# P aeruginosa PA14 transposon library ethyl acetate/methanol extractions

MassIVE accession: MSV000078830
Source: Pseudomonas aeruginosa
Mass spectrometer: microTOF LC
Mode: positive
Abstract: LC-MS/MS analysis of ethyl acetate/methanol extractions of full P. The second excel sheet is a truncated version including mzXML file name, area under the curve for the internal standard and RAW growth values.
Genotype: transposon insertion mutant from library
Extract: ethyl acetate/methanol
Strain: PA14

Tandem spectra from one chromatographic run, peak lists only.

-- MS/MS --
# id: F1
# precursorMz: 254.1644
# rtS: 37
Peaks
254.1636   6
228.8856   4
224.0131   4
197.1348   3
196.1179   17
195.1109   100
194.1285   9
181.0929   4
167.1155   11
154.0763   6
128.8992   2
125.0707   9
122.0951   3
104.0538   3
81.1125   3
70.0681   4
56.0858   5

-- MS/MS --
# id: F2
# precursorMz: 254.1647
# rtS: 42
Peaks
226.1166   3
221.1127   3
197.1235   7
196.1140   9
195.1116   100
194.1287   2
193.0877   2
169.1342   2
168.1162   5
167.1197   22
166.1304   3
154.0753   2
151.0914   4
138.0959   2
132.9907   3
125.0708   23
122.0950   4
116.0652   3
110.0811   4
98.0614   7
80.0540   2
70.0650   3

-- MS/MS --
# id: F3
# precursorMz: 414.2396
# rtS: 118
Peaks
357.2034   4
266.1536   3
245.1315   10
244.1291   72
239.1231   4
227.1030   5
226.1553   4
220.0528   3
214.1236   13
213.1229   100
203.1057   5
173.0865   3
171.1461   15
148.0748   6
147.0756   32
143.1171   5
130.0489   6
129.1020   4
127.0894   3
116.0702   10
86.0983   8
70.0651   19

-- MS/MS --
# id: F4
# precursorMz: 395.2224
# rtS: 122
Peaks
345.1597   7
328.1339   9
296.1625   12
267.1251   19
266.1254   100
249.0984   31
248.1145   7
235.1215   8
221.1050   19
220.1200   8
218.1249   9
217.1174   36
199.1082   11
198.1309   17
197.1264   79
193.1288   7
183.1492   9
169.1368   9
155.0926   58
110.0713   47
84.0413   7
70.0599   7

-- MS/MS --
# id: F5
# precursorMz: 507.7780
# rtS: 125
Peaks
491.2331   11
474.2178   23
446.2079   25
363.1780   27
347.1576   18
346.1520   16
345.1686   32
327.1617   12
314.1712   80
302.1659   14
296.1579   11
286.1378   13
266.1217   61
235.1155   17
218.1252   13
217.1193   100
208.1085   28
207.1259   14
206.0895   11
167.1181   13
163.0887   11
110.0728   18

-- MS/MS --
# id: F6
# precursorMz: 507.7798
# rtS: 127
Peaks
474.2131   30
473.2250   15
446.2140   10
363.1773   49
347.1585   11
346.1544   25
345.1664   35
314.1749   60
266.1243   35
249.0974   11
237.1216   14
235.1172   30
226.1173   10
218.1199   25
217.1181   100
208.1091   14
191.0828   26
181.0986   15
155.0936   18
110.0732   35
84.0439   10
70.0656   12

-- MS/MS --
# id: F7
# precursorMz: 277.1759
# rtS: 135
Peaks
264.2055   12
244.1254   15
227.1013   10
212.1400   11
211.1435   100
197.1211   11
194.1253   13
184.1489   15
183.1508   83
169.1342   73
151.1200   13
147.0770   20
142.1172   8
137.0802   7
130.0486   33
126.0496   8
109.0738   7
102.0546   10
98.0603   12
86.0930   12
84.0443   38
70.0648   53

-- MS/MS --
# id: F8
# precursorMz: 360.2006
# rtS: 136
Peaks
294.1718   12
273.1241   9
265.1043   8
245.1334   11
242.0396   8
230.1452   22
229.1540   100
219.1554   8
217.1301   19
213.0743   8
209.0554   8
202.1190   8
201.1188   15
183.1509   8
181.0872   8
170.0642   8
166.0924   11
160.1310   8
119.0508   8
116.0791   8
104.0539   16
86.0948   13

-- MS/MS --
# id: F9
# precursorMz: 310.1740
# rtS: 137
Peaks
300.1752   13
296.0551   9
245.1656   26
244.1663   100
227.1279   24
226.1525   20
223.0507   9
217.1346   45
209.1141   11
203.1261   9
201.1337   10
185.0775   9
151.1151   11
148.1153   21
147.1152   41
145.0653   11
138.0586   9
130.0833   16
120.0768   28
104.0539   52
93.0670   10
70.0542   11

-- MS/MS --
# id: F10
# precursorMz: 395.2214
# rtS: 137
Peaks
389.9536   10
363.1791   13
346.1489   15
345.1639   18
341.6906   9
339.1922   9
328.1435   18
302.1583   13
300.1451   14
266.1254   100
250.1046   10
249.0999   60
241.0958   9
230.0831   9
229.1568   28
221.1022   16
217.1144   19
181.1017   16
155.0913   55
138.0661   13
120.0473   9
110.0704   43

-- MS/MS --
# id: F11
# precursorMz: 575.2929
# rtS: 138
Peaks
530.2634   6
445.1749   6
429.2146   13
428.2116   62
341.1841   9
332.1668   14
331.1642   49
326.2012   7
323.1680   6
315.1425   11
314.1525   9
251.1471   8
245.1295   40
234.1023   20
230.1121   6
226.1136   14
223.1513   11
217.1306   100
198.1246   9
195.1105   6
120.0807   15
70.0669   7

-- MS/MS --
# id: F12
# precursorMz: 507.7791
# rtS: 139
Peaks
491.2319   19
474.2062   36
473.2281   26
364.1790   20
363.1783   42
346.1523   34
345.1599   19
337.6959   20
318.1607   20
314.1725   77
309.1487   20
272.1385   30
266.1232   100
249.0987   20
247.1163   18
237.1153   19
226.1187   25
217.1190   88
215.1351   20
213.1218   31
209.0878   21
110.0705   35

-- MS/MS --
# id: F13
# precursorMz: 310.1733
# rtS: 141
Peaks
301.1695   10
300.1710   21
269.1776   7
253.0198   9
245.1589   21
244.1631   100
227.1215   19
226.1565   14
217.1305   58
209.1245   11
196.0932   7
148.1156   7
147.1139   37
130.0902   26
129.1030   23
126.0567   8
125.0711   8
120.0802   37
115.0923   7
104.0549   7
84.0832   34
70.0671   33

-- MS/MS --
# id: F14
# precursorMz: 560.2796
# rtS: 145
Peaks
392.1920   3
361.1954   4
360.1942   10
344.1383   3
333.7024   3
317.1723   3
316.1606   10
298.1524   4
263.1407   6
246.1133   8
245.1128   100
229.1510   4
217.1276   6
207.1062   2
201.1259   3
169.0937   26
155.0861   3
143.1144   4
141.1037   6
131.0502   2
120.0796   6
70.0620   3

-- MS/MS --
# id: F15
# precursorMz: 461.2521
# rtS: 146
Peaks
361.2039   4
360.1830   11
353.7783   3
326.7066   3
317.1120   3
264.1418   4
263.1393   13
233.8302   2
233.0942   6
230.1512   10
229.1542   100
207.0970   5
206.1040   4
205.0992   21
200.0853   2
197.1335   3
183.1292   2
169.1375   6
158.1053   3
157.0955   19
101.0688   5
70.0661   9

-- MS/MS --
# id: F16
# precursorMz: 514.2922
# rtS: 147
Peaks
347.1795   2
344.1917   4
343.2005   5
285.1249   2
284.1248   2
279.1721   3
241.1233   3
231.1531   2
230.1566   14
229.1542   100
223.1270   2
213.1208   2
197.1211   2
187.0721   14
186.0761   2
183.1465   3
174.0522   2
159.0764   12
153.9965   2
88.0395   2
70.0674   4

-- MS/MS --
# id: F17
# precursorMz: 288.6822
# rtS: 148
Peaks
251.1516   10
236.0676   8
224.1590   11
223.1554   100
206.1259   14
191.1092   7
179.1424   10
178.1333   46
167.0768   9
166.0485   8
159.0601   9
158.0569   14
150.1061   7
145.0423   10
138.0736   8
116.0669   24
110.0716   60
98.0637   9
95.0598   15
86.0948   10
83.0586   18
70.0598   8

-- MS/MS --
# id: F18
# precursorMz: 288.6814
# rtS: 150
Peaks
282.1190   7
251.1466   20
239.1426   11
235.1575   8
224.1576   5
223.1554   89
221.1413   7
220.0999   7
216.1087   6
195.0706   6
189.1053   5
188.1161   5
178.1314   44
172.0732   6
164.0749   5
159.0680   8
139.0714   5
125.0710   5
116.0702   15
110.0735   100
95.0574   11
86.1083   6

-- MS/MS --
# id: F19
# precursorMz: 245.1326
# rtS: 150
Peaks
217.1336   17
200.1032   9
175.1132   10
172.1118   22
156.0757   9
155.0758   22
154.0711   100
153.0679   13
147.0527   11
144.0843   8
127.0964   11
122.0951   9
120.0786   72
112.0291   9
110.0745   9
103.0550   9
99.0570   9
98.0636   8
93.0670   9
91.0489   9
86.0888   9
70.0635   11

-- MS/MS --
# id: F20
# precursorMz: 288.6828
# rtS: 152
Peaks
283.3303   7
252.1453   7
251.1514   35
249.1314   5
239.0442   5
234.1324   5
233.1355   5
224.1586   14
223.1561   86
206.1234   11
178.1317   69
166.0074   5
159.0794   5
141.1008   5
135.1088   7
116.0716   40
111.0732   5
110.0704   100
95.0553   8
93.0446   8
71.0717   6
70.0651   12

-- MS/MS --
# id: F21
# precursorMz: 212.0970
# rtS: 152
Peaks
207.0695   4
199.0818   3
198.0730   17
197.0711   100
196.0699   9
185.0597   4
184.0990   5
183.0880   8
182.0863   3
180.0653   7
179.0589   22
171.0464   3
169.0767   4
168.0677   34
152.0490   6
140.1409   2
108.9607   4

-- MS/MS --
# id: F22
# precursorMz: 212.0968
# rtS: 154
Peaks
212.1005   5
198.0753   4
197.0726   100
196.0665   11
193.0795   4
186.0417   3
184.0956   2
183.0939   15
179.0578   50
171.0538   6
170.0867   5
169.0656   6
168.0738   21
167.0523   4
153.0447   5
142.0567   3
140.0506   3

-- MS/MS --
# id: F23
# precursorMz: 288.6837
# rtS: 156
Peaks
270.1933   4
251.1520   40
224.1509   9
223.1557   96
221.1512   4
207.1336   7
206.1291   18
181.1190   7
179.1404   4
178.1339   92
176.0802   6
150.1296   4
145.0502   8
138.0696   4
116.0724   28
111.0744   23
110.0719   100
109.0739   4
95.0591   8
94.0473   7
93.0425   25
70.0657   12

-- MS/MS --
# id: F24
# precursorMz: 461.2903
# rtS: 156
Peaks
440.2401   4
365.6984   4
361.2019   8
360.1909   59
348.1782   6
318.2029   6
304.2379   6
267.1009   4
264.1364   11
263.1382   100
251.1320   4
245.1337   4
240.1100   5
199.1399   4
197.1256   13
188.8953   4
170.1392   5
169.1352   30
166.1555   4
151.1231   7
117.0702   4
70.0648   22

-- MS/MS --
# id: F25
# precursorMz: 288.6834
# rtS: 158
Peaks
270.1927   12
252.1483   5
251.1512   16
243.1512   11
234.1258   9
230.1602   5
224.1636   23
223.1562   64
222.0521   7
206.1284   13
191.1353   6
178.1335   41
164.0903   6
158.0647   5
155.0977   6
143.0989   9
139.0638   6
122.0810   7
116.0676   5
110.0706   100
86.0947   16
70.0676   14

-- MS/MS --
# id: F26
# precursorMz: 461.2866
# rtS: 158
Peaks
365.2238   6
364.2160   24
361.1953   16
360.1929   44
349.1891   10
291.1357   5
264.1432   11
263.2791   5
263.1406   100
256.0805   5
252.1325   5
251.1323   9
244.1461   5
239.0932   5
225.1401   5
217.1339   8
213.1266   8
197.1259   17
178.0947   5
169.1360   22
138.0510   5
98.0636   5

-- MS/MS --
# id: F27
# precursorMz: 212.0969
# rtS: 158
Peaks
203.0623   3
198.0751   12
197.0701   100
196.0609   13
185.9977   3
185.0687   3
184.0948   3
183.8654   2
183.0919   14
182.0765   3
180.0579   3
179.0576   27
171.0629   4
169.0672   3
168.0663   17
166.0565   4
158.0086   3
157.0965   4
155.1533   3
155.0580   3
100.0746   4
67.0519   3

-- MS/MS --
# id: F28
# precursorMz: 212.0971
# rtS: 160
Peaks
210.0888   7
198.0719   47
197.0707   100
196.0609   7
193.0790   5
186.0499   6
185.0732   6
184.0989   4
183.0905   12
181.0673   6
180.0562   9
179.0613   33
170.0717   6
169.0728   4
168.0686   54
167.0602   5
152.0489   5
146.0573   5
86.0947   6
75.0206   6

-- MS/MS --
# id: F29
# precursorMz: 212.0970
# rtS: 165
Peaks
198.0789   8
197.0711   100
196.0637   17
183.1015   6
182.0722   5
179.0562   29
169.0726   5
168.0640   21
159.0681   4
153.0488   6
138.1302   5
128.0612   5

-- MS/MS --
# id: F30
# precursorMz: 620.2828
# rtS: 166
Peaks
474.1556   11
379.2283   11
361.1892   12
360.6685   11
360.1940   40
358.1473   17
340.1275   18
295.1560   12
293.1555   12
263.1306   12
261.0872   34
246.1320   17
245.1289   45
233.0909   22
218.1337   16
217.1326   100
217.0559   11
186.1019   12
185.0933   19
153.0722   24
116.0677   20
102.0544   18

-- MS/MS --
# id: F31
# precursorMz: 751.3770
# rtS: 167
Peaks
751.3678   13
490.2321   11
489.2331   80
461.2305   39
392.1817   14
374.1700   15
373.1829   10
361.2029   20
360.1943   30
342.1851   15
326.1682   52
265.1225   10
263.1386   100
261.1227   42
244.1660   10
235.1280   11
233.1260   28
212.0981   11
197.1301   12
169.1322   47
166.0926   13
136.0757   15

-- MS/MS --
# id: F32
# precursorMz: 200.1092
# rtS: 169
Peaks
200.1064   74
185.0812   31
184.0727   100
183.0929   3
180.0650   4
176.0675   8
172.0751   26
169.9393   4
169.0797   9
168.0792   5
162.0581   5
160.0663   5
159.0683   58
154.0753   4
145.0651   5
144.0459   8
130.0553   8
101.9514   5

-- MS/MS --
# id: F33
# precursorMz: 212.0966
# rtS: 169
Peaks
209.9408   5
198.0728   16
197.0697   100
196.0640   11
186.0584   5
185.0689   9
184.0728   7
183.1016   5
180.0621   6
179.0657   14
169.0679   6
168.0692   27
165.0477   4
144.0459   5

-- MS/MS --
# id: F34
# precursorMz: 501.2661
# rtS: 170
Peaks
387.1990   9
365.2269   13
338.2300   7
337.2241   25
301.1901   15
286.1376   8
262.1263   7
261.1245   34
252.1336   16
245.1300   14
240.1728   7
233.1299   20
231.1145   9
230.1127   100
217.1339   19
213.0859   30
204.1394   11
183.1495   38
155.0809   26
136.0763   16
133.0589   7
70.0642   20

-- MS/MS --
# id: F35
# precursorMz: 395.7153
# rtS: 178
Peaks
370.1489   10
347.1444   10
318.0439   10
310.0693   10
302.1436   24
290.1520   11
261.1226   24
253.1318   16
245.1266   46
233.1281   32
229.1560   36
218.1502   17
217.1309   62
155.0798   14
147.0488   12
138.1188   12
136.0768   62
127.0862   20
120.0805   45
116.0793   10
71.0557   12
70.0664   100

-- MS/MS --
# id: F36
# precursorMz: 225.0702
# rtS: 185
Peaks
225.0667   9
212.0665   3
208.0594   7
207.0545   39
197.0682   5
196.0847   4
181.0738   6
180.0679   32
179.0601   100
153.0400   6
152.0498   10
146.0576   2
77.0356   2

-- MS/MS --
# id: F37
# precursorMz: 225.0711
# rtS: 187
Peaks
225.0677   11
208.0623   4
207.0554   23
197.0644   4
181.0724   4
180.0654   38
179.0605   100
171.0523   5
153.0474   5
152.0484   6
130.0407   2

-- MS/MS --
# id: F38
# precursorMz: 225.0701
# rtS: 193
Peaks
225.0682   7
212.0539   12
208.0592   16
207.0563   41
198.0707   3
197.0688   2
184.0643   5
182.0808   3
181.0784   20
180.0658   66
179.0586   100
171.0532   4
166.0484   2
158.0624   2
153.0408   3
152.0469   8
147.0527   2
146.0573   3
143.0533   2
120.0473   3
115.9761   2
77.0379   3

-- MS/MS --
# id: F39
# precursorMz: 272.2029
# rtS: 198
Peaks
272.2025   100
270.1851   61
252.1692   8
211.1121   9
200.0675   19
199.1220   8
199.0385   9
189.1407   10
188.0990   13
187.0950   9
186.0965   10
185.0802   17
184.0733   87
183.0715   9
178.0611   12
175.0630   15
172.0741   31
168.0836   12
159.0710   37
158.0525   8
147.0684   10
105.0773   8

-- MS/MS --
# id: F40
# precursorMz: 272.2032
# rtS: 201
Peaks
272.1996   100
270.1850   30
252.0978   4
236.1359   5
220.0053   4
208.0887   4
198.0853   5
186.0958   5
185.0741   8
184.0755   37
180.0566   4
178.0523   3
172.0773   16
168.0833   4
167.0766   4
160.0686   11
159.0689   16
158.0567   9
154.0438   4
147.0681   5
116.0447   3
110.0678   4

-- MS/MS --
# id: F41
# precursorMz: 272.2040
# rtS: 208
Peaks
272.2004   100
270.1851   45
229.1454   5
223.0880   6
207.0596   16
201.0775   7
199.0850   8
198.0880   6
186.0928   9
185.0818   13
184.0742   29
172.0729   42
170.0636   10
168.0745   8
166.0643   5
162.0558   5
160.0704   5
159.0655   35
158.0521   6
157.0881   6
145.0495   5
134.0584   5

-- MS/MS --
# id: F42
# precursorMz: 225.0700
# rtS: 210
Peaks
212.0561   2
208.0562   6
207.0548   30
197.0712   4
181.0708   3
180.0653   40
179.0601   100
171.0544   3
170.0590   3
153.0468   5
152.0495   10

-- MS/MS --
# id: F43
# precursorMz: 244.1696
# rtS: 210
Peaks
244.1658   100
242.1504   5
213.1016   3
212.1018   3
202.1004   3
198.0792   2
187.0768   2
186.0561   4
185.0944   2
184.0665   3
172.0771   5
171.1210   3
168.0829   3
160.0761   3
159.0660   26
158.0615   4
156.0992   4
152.0564   2
146.0570   6
133.0199   2
132.0806   3
130.0594   4

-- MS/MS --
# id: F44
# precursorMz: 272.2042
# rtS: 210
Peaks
272.2010   100
270.1850   54
238.9844   3
231.0987   3
226.1643   3
200.0754   3
198.0972   3
196.0749   5
186.0873   7
185.0820   10
184.0747   22
179.0569   5
178.0519   3
177.0328   4
175.0623   3
172.0713   20
170.0572   7
167.0681   3
160.0721   8
159.0680   59
158.0644   7
115.0579   2

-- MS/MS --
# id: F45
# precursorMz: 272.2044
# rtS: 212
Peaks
272.2004   100
270.1837   42
255.0771   3
225.0533   3
215.1163   3
199.0853   4
190.9501   2
187.1031   3
186.0897   6
185.0792   20
184.0760   35
182.0977   3
179.0605   4
175.0611   3
173.0774   5
172.0744   24
168.0860   6
167.0681   4
161.0838   3
160.0707   7
159.0691   31
81.0665   3

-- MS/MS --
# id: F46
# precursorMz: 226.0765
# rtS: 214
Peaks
213.0585   4
212.0588   13
209.0552   2
208.0575   5
207.0575   8
198.0795   2
197.0717   5
186.0894   2
185.0821   4
184.0676   6
183.0581   3
181.0717   21
180.0681   100
179.0600   89
159.0679   3
153.0556   5
152.0488   3

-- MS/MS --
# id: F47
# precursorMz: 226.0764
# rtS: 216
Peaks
213.0576   2
212.0590   5
209.0731   3
208.0608   7
207.0550   8
184.0616   3
181.0677   15
180.0669   100
179.0594   42
170.0587   2
153.0582   3

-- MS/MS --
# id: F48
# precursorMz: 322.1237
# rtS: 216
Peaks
224.0205   4
222.0049   2
220.0637   4
206.0274   4
205.0511   2
191.0291   4
190.0307   100
180.0456   18
178.0354   6
172.0413   83
160.0370   3
146.0260   68
144.0457   9
138.0582   2
137.9982   2
136.9996   3
128.0508   10
120.0431   9
100.0217   2
94.0648   4
70.9944   2

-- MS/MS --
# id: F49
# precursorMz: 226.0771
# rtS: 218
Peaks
212.0585   13
208.0599   5
207.0536   7
197.0716   2
181.0711   12
180.0665   100
179.0607   42
170.0611   3
153.0539   5

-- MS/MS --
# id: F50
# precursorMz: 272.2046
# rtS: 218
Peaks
270.1859   100
213.1106   8
207.0503   13
206.0448   7
201.0955   6
199.1029   6
198.0916   8
186.0875   16
185.0811   51
184.0744   100
175.0704   7
174.0871   8
173.0780   21
172.0762   37
170.0967   7
168.0862   12
167.0843   6
160.0745   10
159.0679   85
145.0544   6
130.0690   8
79.0533   6

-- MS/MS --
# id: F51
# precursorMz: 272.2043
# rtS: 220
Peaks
272.2006   100
270.1871   34
235.0474   4
234.0526   3
225.0636   7
224.0607   7
207.0559   13
206.0506   8
199.0945   3
198.0888   5
186.0853   5
185.0823   18
184.0725   12
180.0634   4
179.0583   12
178.0522   7
175.0670   4
173.0717   4
172.0745   12
168.0846   3
159.0665   34
158.0567   4

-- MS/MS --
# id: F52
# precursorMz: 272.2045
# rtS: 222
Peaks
272.2005   100
270.1883   26
256.9788   2
227.8355   2
225.0562   4
224.0524   5
208.0610   4
207.0560   5
198.0921   5
188.0763   3
186.0914   6
185.0844   16
184.0749   28
179.0553   5
173.0786   4
172.0746   16
168.0822   3
160.0712   4
159.0662   37
144.0383   2
130.0668   2
118.0582   2

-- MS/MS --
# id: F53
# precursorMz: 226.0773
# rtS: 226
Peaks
212.0567   13
208.0614   4
184.0638   7
183.0552   3
182.0790   3
181.0734   24
180.0681   100
179.0612   40
153.0572   6

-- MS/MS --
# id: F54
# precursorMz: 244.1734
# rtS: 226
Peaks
244.1701   100
242.1551   6
188.0637   1
186.0895   2
185.0842   3
184.0767   4
174.0521   1
173.0835   5
172.0740   25
161.0760   2
160.0728   8
159.0670   69
158.0594   3
145.0499   1
130.0660   5
120.0403   2

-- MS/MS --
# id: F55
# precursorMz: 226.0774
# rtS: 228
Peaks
213.0589   3
212.0577   11
208.0597   2
184.0629   5
182.0752   3
181.0735   30
180.0679   100
179.0605   38
153.0563   5

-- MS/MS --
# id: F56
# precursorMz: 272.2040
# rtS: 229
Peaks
272.2013   100
270.1860   33
242.1487   2
227.1053   1
214.1177   1
212.1449   1
198.1042   1
187.0600   1
186.0867   10
185.0815   15
184.0760   22
175.0655   2
174.0896   1
173.0817   7
172.0733   19
170.0975   1
169.0766   2
168.0726   1
160.0705   8
159.0685   45
156.0800   1
115.0514   2

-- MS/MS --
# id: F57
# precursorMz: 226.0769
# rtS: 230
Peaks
213.0617   3
212.0578   12
208.0642   3
184.0622   4
182.0791   6
181.0748   67
180.0683   100
179.0604   37
154.0603   2
153.0572   5

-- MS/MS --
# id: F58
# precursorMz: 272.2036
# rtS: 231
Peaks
270.1840   73
246.8530   5
200.1017   16
198.0991   12
187.0887   7
186.0878   10
185.0824   39
184.0723   54
183.0685   5
177.0477   5
173.0784   24
172.0771   54
168.0861   8
161.9024   5
160.0737   13
159.0674   100
158.0638   5
147.0621   5
146.0575   6
130.0671   7
129.0514   5
91.0551   5

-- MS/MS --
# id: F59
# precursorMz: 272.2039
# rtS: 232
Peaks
272.2002   100
270.1853   35
257.1022   1
226.1220   1
213.1129   1
211.0932   2
201.1147   1
200.0787   1
198.0980   2
188.0935   1
186.0888   6
185.0826   9
184.0737   31
175.0617   2
173.0790   3
172.0731   18
169.0884   1
168.0836   4
160.0713   5
159.0674   45
144.0769   1
118.0655   1

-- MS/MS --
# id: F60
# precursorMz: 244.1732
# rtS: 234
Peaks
244.1702   100
242.1537   19
198.0892   2
186.0900   4
185.0812   11
184.0755   24
174.0856   1
173.0790   5
172.0755   19
168.0799   3
161.0728   2
160.0716   7
159.0680   73
158.0605   4
130.0649   2

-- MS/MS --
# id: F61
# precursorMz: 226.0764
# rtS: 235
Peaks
213.0576   3
212.0564   17
209.0651   7
208.0573   3
207.0590   10
196.0580   4
195.0953   2
184.0600   6
182.0678   3
181.0774   14
180.0675   100
179.0599   48
167.0689   3
165.0432   3
154.1392   4
154.0680   4
153.0570   6
152.0493   3
120.0476   3
109.1073   3
95.0887   2
81.0841   3

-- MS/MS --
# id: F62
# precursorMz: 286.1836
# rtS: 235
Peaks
286.1844   100
284.2092   18
270.1906   17
266.1541   19
227.1250   21
225.0548   20
200.0698   32
198.0953   48
194.9529   17
189.0970   18
188.0750   20
186.0571   80
185.0866   18
184.0749   33
183.0631   17
175.0674   50
162.0568   28
160.0768   16
159.0733   47
147.0646   15
146.0654   22
135.0499   15

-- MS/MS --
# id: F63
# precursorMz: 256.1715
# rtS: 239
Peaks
256.1688   54
248.0760   13
240.1392   14
235.0500   25
214.1313   17
198.0976   12
196.1110   17
196.0485   14
188.0667   26
186.0513   79
185.1121   17
184.0711   35
175.0574   57
174.0521   22
172.0744   66
162.0609   15
159.0672   100
147.0652   15
146.0573   13
132.0443   18
130.0669   25
120.0473   19
